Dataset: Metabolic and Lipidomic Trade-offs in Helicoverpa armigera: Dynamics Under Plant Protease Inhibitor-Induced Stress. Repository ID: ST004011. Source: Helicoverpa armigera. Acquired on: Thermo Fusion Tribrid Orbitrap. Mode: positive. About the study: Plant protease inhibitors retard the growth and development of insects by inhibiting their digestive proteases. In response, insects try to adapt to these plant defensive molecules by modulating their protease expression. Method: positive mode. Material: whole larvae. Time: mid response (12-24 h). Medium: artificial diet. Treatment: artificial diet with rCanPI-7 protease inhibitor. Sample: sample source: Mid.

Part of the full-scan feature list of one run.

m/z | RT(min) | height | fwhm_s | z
528.422 | 7.55 | 6.1e4 | 15 | -
590.510 | 7.58 | 1.3e5 | 13 | 1
527.399 | 7.58 | 1.1e5 | 13 | 2
615.456 | 7.61 | 4.5e5 | 15 | 1
788.539 | 7.61 | 2.0e5 | 18 | 1
820.542 | 7.61 | 1.4e5 | 20 | -
699.548 | 7.61 | 7.4e4 | 15 | -
663.528 | 7.61 | 6.5e4 | 9 | 1
665.493 | 7.61 | 6.5e4 | 11 | 1
566.885 | 7.61 | 6.3e4 | 18 | -
498.898 | 7.61 | 6.2e4 | 22 | -
559.469 | 7.61 | 6.2e4 | 31 | -
429.402 | 7.61 | 6.1e4 | 16 | -
638.531 | 7.61 | 5.5e4 | 13 | -
637.438 | 7.61 | 5.3e4 | 13 | -
810.521 | 7.61 | 5.2e4 | 11 | -
631.490 | 7.61 | 5.0e4 | 20 | -
964.643 | 7.61 | 4.5e4 | 18 | 1
634.872 | 7.61 | 4.4e4 | 18 | -
840.568 | 7.64 | 4.9e5 | 7 | 1
505.386 | 7.64 | 1.0e5 | 9 | 2
955.585 | 7.64 | 8.4e4 | 7 | 1
950.630 | 7.64 | 7.5e4 | 7 | -
691.508 | 7.64 | 5.8e4 | 18 | 1
508.469 | 7.64 | 4.8e4 | 15 | -
551.464 | 7.64 | 4.5e4 | 16 | -
833.645 | 7.64 | 4.3e4 | 11 | -
668.506 | 7.64 | 4.2e4 | 70 | 1
436.339 | 7.67 | 1.0e5 | 49 | -
947.496 | 7.70 | 1.9e5 | 79 | -
440.443 | 7.70 | 8.4e4 | 16 | -
429.237 | 7.70 | 7.0e4 | 44 | 1
413.263 | 7.73 | 9.4e5 | 16 | 1
942.541 | 7.73 | 4.6e5 | 31 | 1
494.357 | 7.73 | 4.2e5 | 13 | 1
353.339 | 7.73 | 2.6e5 | 13 | 1
725.563 | 7.73 | 1.8e5 | 16 | 1
279.157 | 7.73 | 1.7e5 | 16 | 1
597.269 | 7.73 | 1.0e5 | 25 | 1
551.298 | 7.73 | 5.7e4 | 13 | 1
573.280 | 7.73 | 4.8e4 | 16 | -
686.553 | 7.73 | 4.1e4 | 16 | -
546.342 | 7.76 | 8.9e5 | 13 | 1
539.311 | 7.76 | 8.5e5 | 24 | 1
607.298 | 7.76 | 3.8e5 | 25 | 1
397.380 | 7.76 | 2.1e5 | 13 | 1
776.540 | 7.76 | 1.2e5 | 20 | 1
707.542 | 7.76 | 8.8e4 | 35 | -
563.369 | 7.76 | 8.7e4 | 13 | 1
665.256 | 7.76 | 6.0e4 | 31 | 1
565.385 | 7.76 | 5.1e4 | 11 | -
483.373 | 7.76 | 4.6e4 | 13 | -
687.526 | 7.79 | 5.7e5 | 15 | 1
675.285 | 7.79 | 2.2e5 | 31 | 1
295.261 | 7.79 | 1.8e5 | 16 | 1
263.235 | 7.79 | 1.7e5 | 18 | 1
743.272 | 7.79 | 1.3e5 | 33 | 1
907.504 | 7.79 | 1.1e5 | 31 | 1
312.287 | 7.79 | 1.1e5 | 15 | 1
1055.633 | 7.79 | 5.3e4 | 11 | 1
530.348 | 7.79 | 4.7e4 | 13 | -
904.688 | 7.79 | 4.1e4 | 15 | 1
496.373 | 7.82 | 2.5e5 | 11 | 1
437.444 | 7.82 | 1.0e5 | 24 | 1
772.508 | 7.82 | 7.4e4 | 20 | 1
814.554 | 7.85 | 8.8e5 | 24 | 1
371.313 | 7.85 | 5.8e5 | 15 | 1
448.375 | 7.85 | 3.1e5 | 15 | 1
470.454 | 7.85 | 1.9e5 | 25 | 1
453.331 | 7.85 | 9.4e4 | 16 | 1
616.526 | 7.85 | 7.0e4 | 15 | 1
326.339 | 7.85 | 5.7e4 | 15 | -
860.662 | 7.85 | 5.4e4 | 11 | 1
259.189 | 7.85 | 4.5e4 | 18 | -
393.295 | 7.88 | 2.7e5 | 25 | 1
780.549 | 7.88 | 1.7e5 | 24 | 1
661.511 | 7.88 | 1.1e5 | 24 | 1
681.537 | 7.88 | 9.5e4 | 16 | -
792.570 | 7.94 | 6.0e5 | 16 | 1
567.377 | 7.94 | 5.2e5 | 15 | 1
754.497 | 7.94 | 2.7e5 | 24 | 1
818.526 | 7.94 | 2.5e5 | 15 | 1
545.395 | 7.94 | 2.0e5 | 13 | 1
820.542 | 7.94 | 2.0e5 | 27 | -
828.476 | 7.94 | 2.0e5 | 18 | 1
950.629 | 7.94 | 1.9e5 | 13 | 1
738.502 | 7.94 | 1.5e5 | 29 | 1
955.585 | 7.94 | 1.2e5 | 15 | 1
415.332 | 7.94 | 7.1e4 | 13 | -
750.523 | 7.94 | 6.9e4 | 15 | -
816.635 | 7.94 | 5.4e4 | 13 | 1
368.422 | 8.01 | 2.9e5 | 22 | 1
733.243 | 8.01 | 4.2e4 | 38 | -
593.392 | 8.04 | 1.3e5 | 15 | 1
772.609 | 8.04 | 5.8e4 | 11 | 1
571.410 | 8.04 | 5.1e4 | 13 | -
879.246 | 8.04 | 4.7e4 | 35 | -
579.495 | 8.07 | 6.9e4 | 16 | 1
541.349 | 8.07 | 6.5e4 | 25 | 1
728.482 | 8.07 | 4.5e4 | 15 | -
353.339 | 8.10 | 2.2e5 | 31 | -
770.528 | 8.10 | 1.1e5 | 18 | 1
370.365 | 8.10 | 5.4e4 | 11 | -
811.259 | 8.13 | 6.8e4 | 35 | -
653.505 | 8.13 | 5.2e4 | 11 | 1
471.380 | 8.16 | 1.3e5 | 20 | 1
659.495 | 8.16 | 6.4e4 | 42 | 1
728.584 | 8.16 | 4.2e4 | 16 | -
528.495 | 8.19 | 1.1e6 | 20 | 1
442.350 | 8.19 | 1.3e5 | 13 | 1
645.492 | 8.19 | 7.9e4 | 28 | 1
507.362 | 8.19 | 5.7e4 | 20 | -
379.354 | 8.22 | 1.8e5 | 20 | 1
476.370 | 8.22 | 1.2e5 | 20 | 1
779.555 | 8.22 | 4.9e4 | 15 | -
684.558 | 8.22 | 4.7e4 | 15 | -
551.421 | 8.25 | 1.2e5 | 15 | 1
568.424 | 8.25 | 1.1e5 | 20 | 1
454.328 | 8.25 | 1.1e5 | 16 | 1
401.336 | 8.25 | 6.5e4 | 22 | -
340.355 | 8.28 | 1.9e5 | 16 | 1
1011.611 | 8.28 | 5.7e4 | 11 | -
702.859 | 8.28 | 4.3e4 | 25 | -
454.495 | 8.31 | 7.3e4 | 11 | -
1006.655 | 8.31 | 7.0e4 | 19 | -
533.428 | 8.31 | 5.2e4 | 11 | -
680.525 | 8.34 | 3.8e5 | 20 | 1
367.354 | 8.34 | 3.0e5 | 15 | 1
489.390 | 8.34 | 2.8e5 | 15 | 1
506.417 | 8.34 | 1.8e5 | 17 | 1
522.412 | 8.34 | 1.2e5 | 27 | 1
454.458 | 8.34 | 1.2e5 | 15 | -
511.372 | 8.34 | 1.1e5 | 13 | 1
437.321 | 8.34 | 1.0e5 | 13 | -
534.448 | 8.34 | 9.9e4 | 11 | 1
389.336 | 8.34 | 9.7e4 | 11 | -
428.382 | 8.34 | 5.8e4 | 35 | -
640.531 | 8.34 | 4.6e4 | 9 | -
1197.326 | 8.34 | 4.4e4 | 9 | 3
412.412 | 8.34 | 4.4e4 | 9 | -
722.588 | 8.34 | 4.3e4 | 7 | -
652.510 | 8.34 | 4.3e4 | 9 | -
624.843 | 8.37 | 4.9e4 | 85 | -
430.911 | 8.40 | 2.0e5 | 98 | -
969.478 | 8.40 | 1.9e5 | 52 | 1
484.443 | 8.40 | 1.8e5 | 17 | -
566.885 | 8.40 | 1.3e5 | 28 | -
687.455 | 8.40 | 1.3e5 | 9 | -
498.898 | 8.40 | 1.1e5 | 96 | -
484.496 | 8.40 | 1.1e5 | 21 | -
420.882 | 8.40 | 1.1e5 | 52 | -
693.537 | 8.40 | 9.2e4 | 17 | -
556.856 | 8.40 | 8.7e4 | 35 | -
621.466 | 8.40 | 8.5e4 | 21 | 1
484.502 | 8.40 | 8.1e4 | 19 | -
634.872 | 8.40 | 8.1e4 | 35 | -
429.402 | 8.40 | 6.3e4 | 31 | -
424.894 | 8.40 | 5.8e4 | 35 | -
692.830 | 8.40 | 5.3e4 | 18 | -
581.392 | 8.40 | 5.1e4 | 19 | -
481.324 | 8.40 | 4.7e4 | 28 | -
784.544 | 8.40 | 4.4e4 | 9 | -
671.482 | 8.43 | 9.9e5 | 23 | 1
485.437 | 8.43 | 1.8e5 | 17 | -
637.511 | 8.43 | 1.6e5 | 11 | -
362.924 | 8.43 | 1.3e5 | 54 | -
992.733 | 8.43 | 8.1e4 | 15 | -
992.463 | 8.43 | 7.0e4 | 21 | -
637.437 | 8.46 | 8.9e5 | 7 | 1
679.521 | 8.46 | 8.9e5 | 20 | -
608.484 | 8.46 | 8.1e5 | 15 | 1
613.439 | 8.46 | 7.8e5 | 11 | 1
701.503 | 8.46 | 5.5e5 | 7 | 1
749.500 | 8.46 | 4.7e5 | 7 | 1
729.535 | 8.46 | 4.5e5 | 9 | 1
593.474 | 8.46 | 4.0e5 | 13 | 1
460.412 | 8.46 | 3.9e5 | 15 | 1
820.541 | 8.46 | 3.9e5 | 26 | 1
638.531 | 8.46 | 3.6e5 | 11 | 1
595.490 | 8.46 | 3.4e5 | 11 | 1
520.396 | 8.46 | 3.1e5 | 13 | 1
818.525 | 8.46 | 2.6e5 | 9 | 1
723.485 | 8.46 | 2.4e5 | 7 | 1
631.429 | 8.46 | 2.0e5 | 9 | 1
312.324 | 8.46 | 1.9e5 | 17 | 1
761.513 | 8.46 | 1.6e5 | 13 | -
732.557 | 8.46 | 1.6e5 | 15 | 1
678.562 | 8.46 | 1.5e5 | 13 | 1
751.517 | 8.46 | 1.5e5 | 9 | 1
756.558 | 8.46 | 1.4e5 | 31 | 1
737.513 | 8.46 | 1.4e5 | 9 | -
611.424 | 8.46 | 1.3e5 | 13 | 1
504.401 | 8.46 | 1.3e5 | 21 | 1
640.548 | 8.46 | 1.3e5 | 8 | -
315.251 | 8.46 | 1.3e5 | 13 | -
948.500 | 8.46 | 1.3e5 | 75 | 1
635.422 | 8.46 | 1.1e5 | 11 | -
631.489 | 8.46 | 1.1e5 | 13 | -
571.430 | 8.46 | 1.1e5 | 12 | -
365.103 | 8.46 | 1.1e5 | 19 | -
638.495 | 8.46 | 1.0e5 | 15 | -
657.478 | 8.46 | 1.0e5 | 11 | -
577.441 | 8.46 | 1.0e5 | 10 | -
788.539 | 8.46 | 1.0e5 | 9 | -
485.358 | 8.46 | 1.0e5 | 13 | -
425.375 | 8.46 | 9.9e4 | 15 | -
226.950 | 8.46 | 9.7e4 | 100 | -
462.391 | 8.46 | 9.5e4 | 11 | -
682.521 | 8.46 | 9.2e4 | 15 | -
544.433 | 8.46 | 8.4e4 | 8 | -
694.557 | 8.46 | 8.3e4 | 15 | -
543.398 | 8.46 | 8.1e4 | 9 | -
636.516 | 8.46 | 8.0e4 | 17 | -
631.450 | 8.46 | 7.9e4 | 10 | -
639.498 | 8.46 | 7.3e4 | 8 | -
545.414 | 8.46 | 7.0e4 | 12 | -
635.482 | 8.46 | 6.3e4 | 9 | -
605.473 | 8.46 | 6.0e4 | 15 | -
806.586 | 8.46 | 5.9e4 | 13 | -
498.355 | 8.46 | 5.9e4 | 12 | -
333.165 | 8.46 | 5.7e4 | 17 | -
352.895 | 8.46 | 5.6e4 | 84 | -
1007.658 | 8.46 | 5.5e4 | 17 | -
975.727 | 8.46 | 5.1e4 | 21 | -
555.852 | 8.46 | 5.0e4 | 80 | -
621.389 | 8.46 | 4.4e4 | 46 | -
306.270 | 8.46 | 4.2e4 | 29 | -
502.313 | 8.46 | 4.1e4 | 44 | -
328.832 | 8.46 | 4.1e4 | 57 | -
591.456 | 8.49 | 1.1e6 | 11 | 1
820.601 | 8.49 | 1.0e6 | 12 | 1
763.528 | 8.49 | 8.3e5 | 8 | 1
822.557 | 8.49 | 8.0e5 | 9 | 1
745.518 | 8.49 | 6.7e5 | 8 | 1
703.519 | 8.49 | 6.7e5 | 8 | 1
758.573 | 8.49 | 6.5e5 | 12 | 1
790.554 | 8.49 | 5.8e5 | 13 | 1
597.445 | 8.49 | 5.6e5 | 9 | 1
932.619 | 8.49 | 4.6e5 | 8 | 1
740.562 | 8.49 | 4.4e5 | 10 | 1
639.454 | 8.49 | 4.3e5 | 8 | 1
842.583 | 8.49 | 4.2e5 | 8 | 1
794.586 | 8.49 | 4.0e5 | 10 | 1
484.453 | 8.49 | 3.5e5 | 15 | 1
484.490 | 8.49 | 3.4e5 | 23 | 1
785.510 | 8.49 | 2.8e5 | 8 | -
840.567 | 8.49 | 2.7e5 | 9 | 1
557.453 | 8.49 | 2.6e5 | 13 | 1
725.502 | 8.49 | 2.4e5 | 8 | 1
758.529 | 8.49 | 2.3e5 | 17 | 1
812.536 | 8.49 | 2.2e5 | 8 | 1
1098.826 | 8.49 | 2.2e5 | 8 | 1
589.440 | 8.49 | 2.1e5 | 17 | 1
660.422 | 8.49 | 2.0e5 | 11 | 1
838.552 | 8.49 | 1.8e5 | 10 | 1
606.468 | 8.49 | 1.8e5 | 11 | 1
700.486 | 8.49 | 1.7e5 | 8 | -
619.427 | 8.49 | 1.7e5 | 11 | -
573.447 | 8.49 | 1.6e5 | 13 | 1
485.451 | 8.49 | 1.6e5 | 17 | -
719.502 | 8.49 | 1.6e5 | 10 | -
647.495 | 8.49 | 1.4e5 | 13 | 1
937.574 | 8.49 | 1.4e5 | 8 | 1
741.484 | 8.49 | 1.3e5 | 6 | -
311.183 | 8.49 | 1.3e5 | 17 | -
633.466 | 8.49 | 1.2e5 | 13 | -
633.445 | 8.49 | 1.2e5 | 10 | -
794.526 | 8.49 | 1.1e5 | 23 | 1
628.510 | 8.49 | 1.0e5 | 17 | -
689.492 | 8.49 | 9.4e4 | 9 | -
834.580 | 8.49 | 8.9e4 | 21 | -
780.510 | 8.49 | 8.7e4 | 13 | -
683.518 | 8.49 | 8.6e4 | 8 | -
313.235 | 8.49 | 8.5e4 | 21 | -
684.537 | 8.49 | 8.4e4 | 13 | -
661.536 | 8.49 | 7.9e4 | 11 | -
452.406 | 8.49 | 6.7e4 | 8 | -
607.451 | 8.49 | 6.4e4 | 8 | -
337.271 | 8.49 | 6.3e4 | 46 | -
484.507 | 8.49 | 6.2e4 | 17 | -
488.869 | 8.49 | 6.2e4 | 91 | -
603.456 | 8.49 | 6.1e4 | 10 | -
311.219 | 8.49 | 6.0e4 | 32 | -
976.738 | 8.49 | 5.8e4 | 15 | -
467.276 | 8.49 | 5.8e4 | 12 | -
278.217 | 8.49 | 4.9e4 | 43 | -
601.440 | 8.49 | 4.7e4 | 12 | -
643.450 | 8.49 | 4.1e4 | 13 | -
506.451 | 8.52 | 6.1e5 | 17 | 1
633.505 | 8.52 | 4.8e5 | 15 | 1
663.527 | 8.52 | 4.7e5 | 10 | 1
664.511 | 8.52 | 3.3e5 | 17 | 1
682.540 | 8.52 | 3.0e5 | 30 | -
651.515 | 8.52 | 1.9e5 | 21 | 1
714.547 | 8.52 | 1.4e5 | 12 | 1
696.573 | 8.52 | 1.1e5 | 15 | 1
928.534 | 8.52 | 8.4e4 | 34 | -
633.480 | 8.52 | 6.0e4 | 21 | -
774.523 | 8.52 | 5.8e4 | 32 | -
615.494 | 8.52 | 5.1e4 | 23 | -
669.466 | 8.56 | 2.9e5 | 19 | 1
649.656 | 8.56 | 1.0e5 | 6 | -
991.460 | 8.56 | 8.0e4 | 64 | -
384.381 | 8.56 | 7.3e4 | 19 | -
676.506 | 8.56 | 5.8e4 | 19 | -
971.489 | 8.56 | 4.9e4 | 13 | -
525.352 | 8.56 | 4.7e4 | 21 | -
577.865 | 8.56 | 4.6e4 | 32 | -
774.560 | 8.59 | 1.0e6 | 24 | 1
816.570 | 8.59 | 7.7e5 | 23 | 1
321.313 | 8.59 | 2.4e5 | 13 | -
322.308 | 8.59 | 9.0e4 | 13 | -
586.537 | 8.59 | 7.2e4 | 10 | -
585.589 | 8.59 | 6.0e4 | 13 | -
697.654 | 8.62 | 4.3e5 | 10 | 1
955.564 | 8.62 | 4.1e5 | 10 | 1
730.497 | 8.62 | 2.7e5 | 24 | 1
962.668 | 8.62 | 2.2e5 | 8 | 1
961.645 | 8.62 | 1.1e5 | 10 | -
429.370 | 8.65 | 3.0e5 | 11 | 1
766.703 | 8.65 | 1.4e5 | 9 | 1
657.477 | 8.65 | 1.2e5 | 15 | 1
616.474 | 8.65 | 4.5e4 | 15 | -
635.495 | 8.68 | 9.1e5 | 17 | 1
766.460 | 8.68 | 1.7e5 | 24 | 1
714.502 | 8.68 | 1.5e5 | 23 | 1
395.364 | 8.68 | 1.4e5 | 13 | 1
580.430 | 8.68 | 1.1e5 | 19 | 1
393.370 | 8.68 | 8.1e4 | 15 | -
379.257 | 8.68 | 5.8e4 | 13 | -
702.209 | 8.68 | 5.7e4 | 15 | 1
899.542 | 8.68 | 5.7e4 | 19 | -
812.044 | 8.68 | 5.6e4 | 26 | -
789.529 | 8.68 | 5.3e4 | 32 | 2
605.461 | 8.68 | 4.7e4 | 13 | -
415.145 | 8.68 | 4.2e4 | 13 | -
874.539 | 8.71 | 6.7e5 | 18 | 1
681.537 | 8.71 | 6.3e5 | 30 | -
768.508 | 8.71 | 2.1e5 | 9 | 1
689.471 | 8.71 | 1.2e5 | 21 | -
857.512 | 8.71 | 1.2e5 | 15 | -
879.494 | 8.71 | 7.8e4 | 13 | 1
661.511 | 8.74 | 9.3e5 | 17 | 1
756.513 | 8.74 | 7.0e5 | 18 | 1
647.508 | 8.74 | 4.5e5 | 17 | 1
431.194 | 8.74 | 1.2e5 | 11 | -
487.374 | 8.74 | 1.2e5 | 15 | 1
431.155 | 8.74 | 6.2e4 | 9 | -
511.488 | 8.74 | 5.1e4 | 26 | -
527.368 | 8.74 | 4.6e4 | 9 | -
405.369 | 8.74 | 4.4e4 | 37 | -
683.493 | 8.78 | 9.0e4 | 17 | 1
553.479 | 8.78 | 8.2e4 | 31 | -
767.516 | 8.78 | 6.1e4 | 26 | 2
723.490 | 8.78 | 6.0e4 | 31 | -
745.502 | 8.78 | 5.7e4 | 24 | 2
888.528 | 8.78 | 4.2e4 | 17 | -
419.313 | 8.81 | 4.1e5 | 33 | 1
326.339 | 8.81 | 5.2e4 | 18 | -
701.477 | 8.81 | 4.2e4 | 28 | -
574.373 | 8.84 | 9.9e5 | 13 | 1
685.511 | 8.84 | 6.1e5 | 11 | 1
663.528 | 8.84 | 4.1e5 | 13 | 1
441.294 | 8.84 | 3.0e5 | 31 | 1
405.272 | 8.84 | 2.5e5 | 11 | 1
591.400 | 8.84 | 1.4e5 | 9 | 1
468.344 | 8.84 | 1.3e5 | 13 | 1
510.485 | 8.84 | 1.2e5 | 28 | -
596.448 | 8.84 | 1.2e5 | 11 | -
707.493 | 8.84 | 8.8e4 | 13 | -
806.492 | 8.84 | 8.8e4 | 18 | -
601.311 | 8.84 | 6.4e4 | 11 | -
423.282 | 8.84 | 6.2e4 | 22 | -
294.212 | 8.84 | 4.8e4 | 65 | -
579.329 | 8.84 | 4.5e4 | 15 | -
740.518 | 8.87 | 6.6e5 | 15 | 1
297.277 | 8.87 | 3.5e5 | 13 | 1
468.474 | 8.87 | 2.7e5 | 15 | 1
579.495 | 8.87 | 2.7e5 | 22 | 1
265.251 | 8.87 | 8.8e4 | 15 | -
664.453 | 8.87 | 5.8e4 | 213 | -
755.555 | 8.87 | 5.1e4 | 7 | -
784.486 | 8.90 | 5.4e5 | 11 | 1
690.545 | 8.90 | 5.3e5 | 11 | 1
826.533 | 8.90 | 2.3e5 | 15 | 1
782.492 | 8.90 | 1.2e5 | 11 | 1
425.407 | 8.90 | 1.1e5 | 13 | -
612.443 | 8.90 | 9.8e4 | 11 | -
365.375 | 8.90 | 9.5e4 | 15 | -
509.370 | 8.90 | 8.9e4 | 11 | -
447.344 | 8.90 | 7.3e4 | 33 | 1
465.333 | 8.90 | 6.9e4 | 13 | -
617.398 | 8.90 | 6.0e4 | 15 | -
701.979 | 8.90 | 5.0e4 | 26 | -
487.315 | 8.90 | 4.9e4 | 11 | -
723.992 | 8.90 | 4.8e4 | 24 | -
403.352 | 8.93 | 8.8e5 | 13 | 1
536.500 | 8.93 | 4.0e5 | 15 | 1
398.396 | 8.93 | 3.6e5 | 15 | 1
393.334 | 8.93 | 1.4e5 | 15 | 1
